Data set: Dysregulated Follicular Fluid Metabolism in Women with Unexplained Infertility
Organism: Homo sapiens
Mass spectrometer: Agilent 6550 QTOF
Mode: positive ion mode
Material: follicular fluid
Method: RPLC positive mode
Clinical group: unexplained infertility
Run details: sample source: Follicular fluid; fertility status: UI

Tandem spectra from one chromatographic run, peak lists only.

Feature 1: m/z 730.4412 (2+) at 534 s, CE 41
        MZ     height
   111.041        591
   112.037        296
   119.044        479
   133.084        999
   177.107        762
   193.041        367
   217.537        239
   233.150        299
   321.122        226
   665.336        261

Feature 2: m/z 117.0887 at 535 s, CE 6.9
        MZ     height
   117.070        999

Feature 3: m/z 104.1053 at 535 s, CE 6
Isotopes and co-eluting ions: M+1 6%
        MZ     height
   103.056         92
   104.105        999
   104.113        693
   104.373         32

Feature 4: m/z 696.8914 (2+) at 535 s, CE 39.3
        MZ     height
   111.041        336
   113.058        143
   117.054         75
   133.084        999
   134.090         77
   137.058        145
   155.068         81
   177.109        219
   181.081         78
   375.194         85

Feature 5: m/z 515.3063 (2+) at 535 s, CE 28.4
        MZ     height
   104.105        999
   105.107         37
   111.040         37
   162.943         58
   184.068         68
   240.097         53
   313.268         48
   431.180         37
   478.254         41
   478.321         70

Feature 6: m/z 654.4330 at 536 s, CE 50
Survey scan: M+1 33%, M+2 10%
        MZ     height
   101.058         25
   104.105         30
   111.042         71
   113.068         43
   115.054         28
   133.088         29
   146.022         31
   160.071         27
   189.037         42
   227.196        999

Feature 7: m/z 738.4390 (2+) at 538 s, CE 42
        MZ     height
   111.041        490
   114.051        100
   127.071        119
   133.082        999
   153.092        145
   155.069        113
   177.108        622
   195.121        170
   239.152        157
   633.215         83

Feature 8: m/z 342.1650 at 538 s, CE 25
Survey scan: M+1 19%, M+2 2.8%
        MZ     height
   191.081         89
   209.093        104
   237.086        312
   251.064         81
   253.081        117
   265.083        977
   282.087        328
   297.108        999
   298.110         96
   342.165        456

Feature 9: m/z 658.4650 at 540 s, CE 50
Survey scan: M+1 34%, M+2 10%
        MZ     height
   130.163         16
   131.065         13
   133.083         30
   140.061         13
   145.011         11
   195.119         25
   227.196        999
   228.200         45
   229.205         16
   275.026         16

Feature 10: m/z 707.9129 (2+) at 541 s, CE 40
        MZ     height
   117.088        375
   133.084        987
   147.077        421
   227.195        412
   228.200        999
   247.191        325
   704.417        363
   705.331        365
   705.423        341
   706.366        469

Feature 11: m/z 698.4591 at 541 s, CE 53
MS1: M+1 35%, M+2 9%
        MZ     height
   111.018         24
   111.041         48
   113.059         61
   127.126         25
   129.050         25
   154.081         27
   227.196        999
   335.115         25
   393.199         33
   481.266         25

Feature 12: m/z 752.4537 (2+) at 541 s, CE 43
        MZ     height
   111.043        880
   113.129        891
   115.057        674
   117.054        557
   133.084        836
   137.067        551
   245.142        598
   419.202        803
   749.438        835
   750.444        999

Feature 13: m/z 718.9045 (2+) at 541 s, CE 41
        MZ     height
   111.042        184
   113.059         61
   117.088         58
   133.084        999
   134.087         99
   137.056         82
   155.068         98
   175.092         58
   177.109         90
   243.118         54

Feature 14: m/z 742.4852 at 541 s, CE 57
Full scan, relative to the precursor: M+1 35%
        MZ     height
   109.063         44
   111.040         92
   133.082        209
   227.196        999
   244.117         58
   349.177         80
   437.233         58
   438.228         40
   481.269         58
   525.277         93

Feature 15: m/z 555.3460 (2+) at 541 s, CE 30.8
        MZ     height
   102.065        381
   102.570        130
   104.105        657
   124.076        324
   131.068        192
   133.084        999
   177.107        166
   177.122        196
   227.196        481
   255.224        350

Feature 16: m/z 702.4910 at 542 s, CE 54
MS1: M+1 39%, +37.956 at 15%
        MZ     height
   104.106         31
   115.054         20
   133.081         38
   197.106         23
   226.886         20
   227.196        999
   228.201         92
   229.202         25
   307.082         19
   366.348         17

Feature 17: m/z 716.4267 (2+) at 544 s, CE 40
        MZ     height
   111.043        156
   113.057        213
   113.068        192
   133.084        999
   138.056        133
   227.191        174
   228.446        113
   243.115        152
   426.225        105
   713.437        185

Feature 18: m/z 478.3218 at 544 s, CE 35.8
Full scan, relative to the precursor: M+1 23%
        MZ     height
   108.944        278
   121.065        225
   124.998        999
   133.081        181
   163.014        957
   166.058        763
   177.108        124
   283.257        114
   419.243        151
   478.320        195

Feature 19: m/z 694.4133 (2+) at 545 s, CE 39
        MZ     height
   101.058        185
   111.047        142
   113.056        315
   133.084        999
   135.061        156
   147.077        385
   155.065        493
   221.131        239
   283.166        135
   291.226        159

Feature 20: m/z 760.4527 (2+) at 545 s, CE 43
        MZ     height
   104.102        194
   111.044        279
   131.067        169
   132.101        257
   133.083        999
   175.093        242
   177.108        126
   184.071        171
   228.204        210
   757.346        149

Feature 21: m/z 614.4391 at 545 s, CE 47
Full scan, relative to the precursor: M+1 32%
        MZ     height
   104.104         24
   133.084         87
   184.072         20
   206.112         31
   218.072         24
   226.891         28
   227.197        999
   232.909         25
   336.134         35
   359.171         23

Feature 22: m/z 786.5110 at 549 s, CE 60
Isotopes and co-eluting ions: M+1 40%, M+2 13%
        MZ     height
   104.105         53
   111.042        217
   113.058         84
   115.054         60
   123.113         46
   131.067        105
   132.026         46
   133.081         61
   227.196        999
   418.141         73

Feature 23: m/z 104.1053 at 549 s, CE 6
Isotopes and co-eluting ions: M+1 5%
        MZ     height
   104.106        999

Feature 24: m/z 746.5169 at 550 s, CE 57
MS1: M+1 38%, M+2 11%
        MZ     height
   100.045         37
   104.102         22
   109.096         23
   133.086         48
   137.059         26
   155.068         23
   214.184         20
   227.162         20
   227.197        999
   228.200        128

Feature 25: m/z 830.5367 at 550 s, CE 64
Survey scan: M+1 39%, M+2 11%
        MZ     height
   104.105        999
   111.041        116
   133.080        111
   136.928        130
   173.079        144
   218.966         96
   227.195        934
   234.068        106
   367.177        232
   444.203         95

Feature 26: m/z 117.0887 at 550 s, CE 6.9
        MZ     height
   117.069        999

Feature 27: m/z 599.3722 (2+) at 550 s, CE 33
        MZ     height
   102.065        122
   104.106        247
   105.108         99
   117.088        131
   133.083        999
   155.096        119
   177.110        157
   227.197        244
   255.228        357
   256.231        136

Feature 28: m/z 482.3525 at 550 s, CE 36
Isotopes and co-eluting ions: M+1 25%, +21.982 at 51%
        MZ     height
   104.105        999
   105.108         69
   124.997        435
   166.059         79
   181.022         89
   184.070        340
   185.076         20
   227.195         28
   240.098         26
   480.339         19

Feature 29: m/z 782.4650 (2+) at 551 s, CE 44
        MZ     height
   104.104        999
   105.108        423
   111.044        252
   133.082        379
   148.984        150
   184.076        267
   193.080        190
   459.246        480
   459.291        161
   496.359        169

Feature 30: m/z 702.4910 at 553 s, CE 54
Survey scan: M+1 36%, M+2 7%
        MZ     height
   104.106         30
   115.035         20
   123.114         31
   133.084         27
   145.012         19
   184.066         23
   189.044         11
   227.197        999
   228.200         84
   668.269         21

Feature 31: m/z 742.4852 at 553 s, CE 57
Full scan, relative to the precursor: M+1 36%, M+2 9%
        MZ     height
   100.018         45
   111.040         50
   127.035         66
   133.084         57
   227.196        999
   237.117         51
   365.139         62
   389.169         46
   481.257         44
   525.278         57

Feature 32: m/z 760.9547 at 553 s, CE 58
        MZ     height
   109.061         88
   111.041        421
   113.060        110
   117.046         89
   117.087        198
   131.068        242
   133.082        999
   137.059        192
   181.083        104
   228.204        239

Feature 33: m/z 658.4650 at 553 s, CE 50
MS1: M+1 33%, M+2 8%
        MZ     height
   104.102         21
   109.099         43
   111.040         33
   133.083         55
   162.942         21
   185.129         21
   216.116         25
   227.196        999
   228.203         46
   297.111         11

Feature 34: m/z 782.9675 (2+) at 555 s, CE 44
        MZ     height
   104.103        798
   111.043        290
   113.064        212
   131.074        172
   133.083        999
   155.068        164
   177.109        499
   184.070        142
   184.085        114
   248.030        117

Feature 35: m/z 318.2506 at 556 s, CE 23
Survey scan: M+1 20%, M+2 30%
        MZ     height
   104.103        150
   109.062        252
   112.012         97
   149.003        120
   158.120         94
   184.077        132
   206.127        999
   244.170         95
   314.023         86
   318.249        397

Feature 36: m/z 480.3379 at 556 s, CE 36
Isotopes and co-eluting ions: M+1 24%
        MZ     height
   104.105        910
   108.945        438
   121.063        174
   124.997        999
   163.012        526
   166.060        364
   181.023        258
   184.070        362
   240.095         99
   478.320        122

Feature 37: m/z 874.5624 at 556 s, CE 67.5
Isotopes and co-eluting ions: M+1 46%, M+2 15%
        MZ     height
   104.103        999
   113.092        349
   113.999        293
   125.057        196
   132.078        899
   159.041        220
   184.080        297
   185.070        317
   227.200        445
   292.174        226

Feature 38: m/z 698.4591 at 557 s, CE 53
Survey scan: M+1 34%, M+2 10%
        MZ     height
   104.106         62
   109.020         56
   111.041        171
   125.062         44
   127.034         57
   147.078         55
   178.123         54
   212.228         44
   227.196        999
   255.229         72

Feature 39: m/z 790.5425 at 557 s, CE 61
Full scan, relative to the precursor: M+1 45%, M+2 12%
        MZ     height
   104.105        313
   105.107         28
   109.097         57
   111.040         51
   133.081         85
   184.068         29
   185.091         30
   227.197        999
   228.200        286
   229.201         59

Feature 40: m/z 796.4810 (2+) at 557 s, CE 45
        MZ     height
   104.105        999
   105.107        325
   133.081        277
   146.977        288
   170.087        354
   184.067        409
   195.053        237
   237.107        226
   622.257        207
   793.464        442

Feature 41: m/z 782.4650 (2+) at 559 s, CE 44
        MZ     height
   104.109        699
   133.084        301
   164.073        664
   184.071        999
   238.111        519
   285.109        280
   362.006        140
   459.782        179
   520.345        227
   637.992        167

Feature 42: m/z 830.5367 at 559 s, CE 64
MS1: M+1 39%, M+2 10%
        MZ     height
   104.104        265
   106.946        114
   111.051        118
   227.197        999
   259.093         79
   287.148        145
   438.237         81
   525.274        112
   570.301         63
   786.412         79

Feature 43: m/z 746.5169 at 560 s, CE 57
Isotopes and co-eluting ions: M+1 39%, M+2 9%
        MZ     height
   113.058         19
   123.113         41
   133.081        100
   143.046         23
   156.076         53
   169.157         21
   183.165         47
   184.071         14
   227.196        999
   228.199        133

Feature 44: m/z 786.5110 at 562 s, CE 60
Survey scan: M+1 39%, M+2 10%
        MZ     height
   133.085        191
   134.086         64
   139.012         65
   155.065        110
   186.079         51
   227.195        999
   271.980         50
   437.225         58
   437.246         98
   525.275         51

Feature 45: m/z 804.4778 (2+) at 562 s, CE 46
        MZ     height
   104.103        999
   111.112        153
   133.085        348
   137.054        153
   184.069        220
   199.157        129
   217.104        124
   227.216        119
   286.935        118
   291.116        126

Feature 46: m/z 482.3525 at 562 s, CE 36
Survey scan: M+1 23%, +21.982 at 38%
        MZ     height
   104.105        999
   105.109         52
   124.997        258
   166.060         79
   172.032         20
   181.022        141
   184.070        340
   203.968         16
   240.092         48
   480.329         16

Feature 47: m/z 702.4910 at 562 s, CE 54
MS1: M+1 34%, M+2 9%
        MZ     height
   104.102         26
   109.096         90
   133.080         51
   163.155         24
   225.086         26
   227.197        999
   228.201        153
   255.228         35
   260.991         30
   505.149         25

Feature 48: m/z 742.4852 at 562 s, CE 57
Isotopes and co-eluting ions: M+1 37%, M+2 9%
        MZ     height
   103.035         36
   111.040         60
   133.084         67
   146.979         57
   155.064         39
   227.198        999
   228.204         50
   233.065         51
   449.197         39
   620.208         40

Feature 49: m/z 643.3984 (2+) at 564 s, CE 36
        MZ     height
   102.064        250
   123.075        147
   133.084        760
   134.086        165
   165.088        171
   177.107        397
   227.195        158
   255.227        999
   256.232        155
   643.398        267

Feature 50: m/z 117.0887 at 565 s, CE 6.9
        MZ     height
   104.056        999
   117.087        529

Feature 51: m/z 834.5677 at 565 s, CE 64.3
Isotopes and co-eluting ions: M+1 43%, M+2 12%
        MZ     height
   100.043         46
   104.106         44
   135.076         39
   189.042         50
   227.196        999
   228.199        611
   229.200        104
   233.065         40
   240.092         53
   307.211         42

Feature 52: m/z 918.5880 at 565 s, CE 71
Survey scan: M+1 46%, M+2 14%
        MZ     height
   104.106        725
   105.107        999
   147.076        434
   170.073        982
   227.193        477
   380.941        670
   486.196        679
   679.325        541
   822.464        606
   915.557        438

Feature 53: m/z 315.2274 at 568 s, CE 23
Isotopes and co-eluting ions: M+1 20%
        MZ     height
   107.048         41
   109.063        999
   119.082         37
   121.063         54
   124.999         41
   139.109         58
   157.097         72
   177.125         67
   297.221         53
   315.225        124

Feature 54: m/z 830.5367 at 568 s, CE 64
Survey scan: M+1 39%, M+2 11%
        MZ     height
   104.111        279
   111.044        161
   145.015        134
   155.065        158
   225.189        114
   227.196        999
   256.231        150
   287.146        125
   569.331        199
   701.375        133

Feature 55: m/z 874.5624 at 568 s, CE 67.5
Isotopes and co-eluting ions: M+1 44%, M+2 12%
        MZ     height
   109.103        144
   111.044         92
   133.084        172
   227.195        999
   473.142        155
   785.434        165
   872.430        204

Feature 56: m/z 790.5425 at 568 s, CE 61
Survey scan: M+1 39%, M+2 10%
        MZ     height
   104.103        119
   105.109         39
   109.096         80
   162.942         42
   189.022         42
   227.196        999
   228.199         93
   229.199         42
   249.106         60
   537.277         82

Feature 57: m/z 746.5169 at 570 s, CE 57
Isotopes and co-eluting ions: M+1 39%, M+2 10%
        MZ     height
   100.007         41
   133.082         57
   149.130         69
   217.091         56
   227.197        999
   227.752         29
   228.201        209
   251.195         29
   478.262         28
   744.398         36

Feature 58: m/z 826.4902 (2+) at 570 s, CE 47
        MZ     height
   104.092        999
   111.044        754
   113.056        456
   121.063        401
   133.080        487
   149.095        477
   215.140        825
   232.132        467
   255.223        463
   313.265        838

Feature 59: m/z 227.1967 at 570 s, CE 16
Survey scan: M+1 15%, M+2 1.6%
        MZ     height
   100.076         14
   102.088         15
   109.100         66
   123.121         18
   130.028          9
   134.058         18
   156.085         36
   185.130         16
   212.019         51
   227.197        999

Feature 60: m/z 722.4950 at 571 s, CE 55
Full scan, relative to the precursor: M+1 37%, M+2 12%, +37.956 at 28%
        MZ     height
   104.104        752
   113.059        583
   121.063        999
   147.077        373
   149.095        599
   162.951        343
   163.077        435
   163.103        405
   227.197        506
   569.313        551

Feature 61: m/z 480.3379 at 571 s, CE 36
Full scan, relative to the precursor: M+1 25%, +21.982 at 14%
        MZ     height
   104.105        814
   108.946        727
   121.063        388
   124.998        999
   152.972        116
   163.012        294
   166.059        311
   181.023        292
   184.070        336
   478.318         69

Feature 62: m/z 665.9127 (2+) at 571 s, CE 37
        MZ     height
   102.069         99
   104.104         68
   111.070        134
   117.089        121
   122.203         84
   133.084        999
   155.095         88
   177.108        211
   184.071         59
   255.228        109

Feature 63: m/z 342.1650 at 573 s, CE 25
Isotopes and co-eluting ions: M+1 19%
        MZ     height
   219.078         94
   222.059         89
   235.067        100
   237.086        323
   265.082        999
   282.083        215
   297.105        450
   298.109        104
   299.124         85
   342.164        227

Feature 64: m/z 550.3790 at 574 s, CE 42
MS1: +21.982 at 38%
        MZ     height
   104.105        667
   105.109         85
   111.040         26
   124.998        240
   146.977         37
   166.060         91
   184.070        999
   185.072         25
   227.194         18
   266.090         27

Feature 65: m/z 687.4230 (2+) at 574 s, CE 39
        MZ     height
   102.065         94
   109.096         43
   117.088         58
   133.083        361
   146.095         47
   177.110         49
   227.196        116
   255.228        999
   369.177         69
   687.419        145

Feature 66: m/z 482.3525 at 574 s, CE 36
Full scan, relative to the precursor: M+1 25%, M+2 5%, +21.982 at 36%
        MZ     height
   102.073         29
   104.105        999
   105.111         62
   124.998        476
   166.060        181
   167.059         33
   181.022         90
   184.071        442
   227.196         80
   285.831         29

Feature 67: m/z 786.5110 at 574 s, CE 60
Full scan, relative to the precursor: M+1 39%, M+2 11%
        MZ     height
   104.105        365
   107.084         66
   109.096         82
   184.072        133
   227.197        999
   255.230         67
   453.199         74
   459.209         66
   525.275         88
   613.332         67

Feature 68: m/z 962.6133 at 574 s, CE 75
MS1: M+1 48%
        MZ     height
   104.108        999
   111.036        252
   227.195        394
   227.221        179
   321.114        112
   323.085        113
   339.277        130
   524.269        171
   585.073        100
   854.603        228

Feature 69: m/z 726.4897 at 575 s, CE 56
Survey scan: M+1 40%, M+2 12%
        MZ     height
   103.050         47
   104.104         51
   111.040         41
   133.081         48
   141.966         47
   155.071         40
   227.196        101
   233.061         39
   255.228        999
   437.225         47

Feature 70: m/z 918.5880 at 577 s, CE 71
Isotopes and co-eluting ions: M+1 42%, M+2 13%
        MZ     height
   123.113        574
   136.928        768
   146.977        419
   170.060        438
   184.066        999
   227.195        722
   227.205        467
   233.070        560
   471.407        570
   563.253        498

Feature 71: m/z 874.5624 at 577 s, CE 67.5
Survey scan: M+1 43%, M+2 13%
        MZ     height
   104.103        678
   159.058        692
   189.032        425
   227.197        999
   256.259        525
   299.078        310
   325.110        273
   471.696        377
   657.348        301
   831.276        250

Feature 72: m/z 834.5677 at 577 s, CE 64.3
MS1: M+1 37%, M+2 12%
        MZ     height
   104.104        265
   109.097        108
   111.040         93
   113.068         68
   227.198        999
   228.200        353
   229.199         68
   342.298         98
   483.202         90
   611.307         71

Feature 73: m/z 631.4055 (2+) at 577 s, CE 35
        MZ     height
   104.105         82
   109.098         89
   111.040        127
   133.083        467
   155.065         77
   177.108        104
   183.170         81
   227.197        999
   243.116         75
   287.143         86

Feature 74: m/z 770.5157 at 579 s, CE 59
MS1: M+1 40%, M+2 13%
        MZ     height
   105.107         39
   111.040        108
   122.064        102
   145.015         37
   163.012         37
   173.129         75
   184.069         42
   227.198         46
   255.228        999
   274.948         54

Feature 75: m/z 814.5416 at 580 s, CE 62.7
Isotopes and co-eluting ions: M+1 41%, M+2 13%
        MZ     height
   104.113        144
   184.071        188
   184.165        103
   227.200        234
   247.199        121
   255.228        999
   272.969        160
   295.188         82
   363.274         90
   625.955         82

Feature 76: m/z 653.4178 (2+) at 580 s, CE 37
        MZ     height
   106.947        543
   107.023        999
   121.062        419
   133.085        683
   151.049        519
   165.087        289
   177.108        214
   227.196        996
   247.200        433
   291.224        362

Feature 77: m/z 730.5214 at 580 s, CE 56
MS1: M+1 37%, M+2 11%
        MZ     height
   111.113         51
   121.067         39
   133.083         56
   145.013         42
   146.977         35
   209.083         24
   255.227        999
   256.233         80
   264.979         40
   468.141         25

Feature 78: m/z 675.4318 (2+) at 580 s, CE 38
        MZ     height
   109.027         64
   111.042        116
   119.048         79
   125.057         69
   133.082        300
   135.076         63
   227.196        999
   228.200         71
   255.224         55
   503.241         54

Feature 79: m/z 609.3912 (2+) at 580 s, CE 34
        MZ     height
   106.947        558
   107.024        991
   121.063        568
   133.083        481
   150.974        189
   151.049        682
   195.068        188
   227.197        999
   247.202        376
   291.228        285

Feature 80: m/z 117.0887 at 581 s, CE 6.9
        MZ     height
   115.050        900
   117.088        999

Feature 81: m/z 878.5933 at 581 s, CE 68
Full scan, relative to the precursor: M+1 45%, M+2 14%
        MZ     height
   104.107        182
   111.043        160
   112.046         62
   146.980         44
   176.084         51
   189.088         67
   227.196        999
   228.200        427
   255.226         53
   363.246         60

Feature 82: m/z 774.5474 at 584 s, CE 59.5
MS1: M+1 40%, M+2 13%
        MZ     height
   104.107         54
   114.088         51
   131.066         35
   227.196         71
   228.200         33
   255.228        999
   256.229        188
   257.233         48
   455.314         33
   542.673         31

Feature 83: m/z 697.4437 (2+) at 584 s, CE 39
        MZ     height
   106.947        466
   107.023        808
   121.063        163
   133.082        671
   147.076        138
   150.972        156
   151.049        134
   165.087        127
   227.197        999
   247.204        242

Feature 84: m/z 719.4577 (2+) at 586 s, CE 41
        MZ     height
   104.103        170
   117.054         63
   133.084        632
   134.086        153
   155.071        164
   177.108        160
   227.196        999
   331.172         74
   659.287         61
   677.892         77

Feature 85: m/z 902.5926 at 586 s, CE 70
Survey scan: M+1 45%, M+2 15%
        MZ     height
   102.090        302
   104.106        999
   109.097        476
   111.033        508
   128.085        289
   153.085        530
   166.055        286
   255.226        286
   463.173        292
   824.174        259

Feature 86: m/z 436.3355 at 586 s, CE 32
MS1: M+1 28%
        MZ     height
   108.945         49
   124.077         48
   125.092         39
   149.021        999
   150.026        135
   167.030         45
   189.040         40
   222.017         54
   258.188         50
   380.296         46

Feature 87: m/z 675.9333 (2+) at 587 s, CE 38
        MZ     height
   109.097         74
   109.107         39
   111.042         95
   113.057         93
   133.084        358
   137.058         39
   155.066         59
   177.108         86
   227.196        999
   228.199         75

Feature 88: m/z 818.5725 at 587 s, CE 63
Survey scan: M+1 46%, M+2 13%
        MZ     height
   111.044        136
   124.997        113
   133.083        142
   162.942         59
   202.099         96
   210.144         92
   255.229        999
   256.230        833
   257.230         99
   258.257         83

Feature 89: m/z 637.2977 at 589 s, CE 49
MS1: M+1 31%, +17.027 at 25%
        MZ     height
   141.067        188
   147.113        515
   161.129         98
   163.010        187
   227.196        100
   239.042        185
   337.018        999
   393.079        373
   525.171        107
   581.229         65

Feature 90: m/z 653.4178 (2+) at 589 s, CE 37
        MZ     height
   106.947        224
   107.022        269
   111.041        155
   133.083        370
   147.075        177
   150.972        186
   151.050        293
   165.087        188
   227.197        999
   247.202        132

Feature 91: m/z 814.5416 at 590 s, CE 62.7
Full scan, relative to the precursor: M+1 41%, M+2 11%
        MZ     height
   104.103        365
   106.943        101
   137.058        150
   184.066         96
   204.974         83
   227.195         98
   255.231        999
   379.237        121
   482.258        107
   626.346         80

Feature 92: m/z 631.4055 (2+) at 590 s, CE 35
        MZ     height
   104.105        223
   107.068         75
   108.944         64
   113.055        146
   131.067        161
   133.083        834
   137.054         76
   155.068        132
   183.169        151
   227.196        999

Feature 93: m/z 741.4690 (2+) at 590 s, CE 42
        MZ     height
   106.947        636
   107.024        383
   113.058        111
   133.083        999
   150.975        115
   151.049        181
   165.090        166
   177.107        125
   227.196        619
   247.200        250

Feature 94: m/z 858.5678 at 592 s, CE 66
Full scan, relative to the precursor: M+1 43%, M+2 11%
        MZ     height
   117.087        245
   133.096        162
   159.110        106
   183.050        458
   255.228        999
   283.260        379
   460.890        111
   531.262        132
   546.341        249
   562.318        205

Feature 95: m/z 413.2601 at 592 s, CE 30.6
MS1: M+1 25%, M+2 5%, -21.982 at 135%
        MZ     height
   107.083        408
   109.098        301
   110.099        416
   119.085        999
   130.084        348
   143.081        318
   156.172        406
   177.158        321
   289.251        291
   295.188        297

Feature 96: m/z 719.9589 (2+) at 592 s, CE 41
        MZ     height
   111.043         70
   133.085        337
   137.056         31
   155.067         70
   165.163         35
   177.108         71
   227.196        999
   228.201        100
   659.278        152
   660.281         56

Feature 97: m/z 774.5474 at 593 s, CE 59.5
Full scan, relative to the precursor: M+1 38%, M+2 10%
        MZ     height
   135.113         83
   213.182         60
   233.079         74
   242.160         47
   255.226        999
   256.230        121
   283.255         79
   283.275         55
   629.061         67
   696.195         61

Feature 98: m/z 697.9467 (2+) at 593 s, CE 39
        MZ     height
   106.947         77
   107.024        133
   133.084        373
   227.196        999
   228.200         62
   247.200         92
   337.012         70
   393.083         65
   525.169        116
   581.233        274

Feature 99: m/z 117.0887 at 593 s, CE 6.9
        MZ     height
   103.049        999
   117.091        136

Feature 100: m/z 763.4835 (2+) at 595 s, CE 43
        MZ     height
   133.084        525
   161.054        151
   227.195        999
   239.149        117
   283.155        169
   287.142        148
   318.751        133
   468.654        172
   724.408        126
   760.481        166
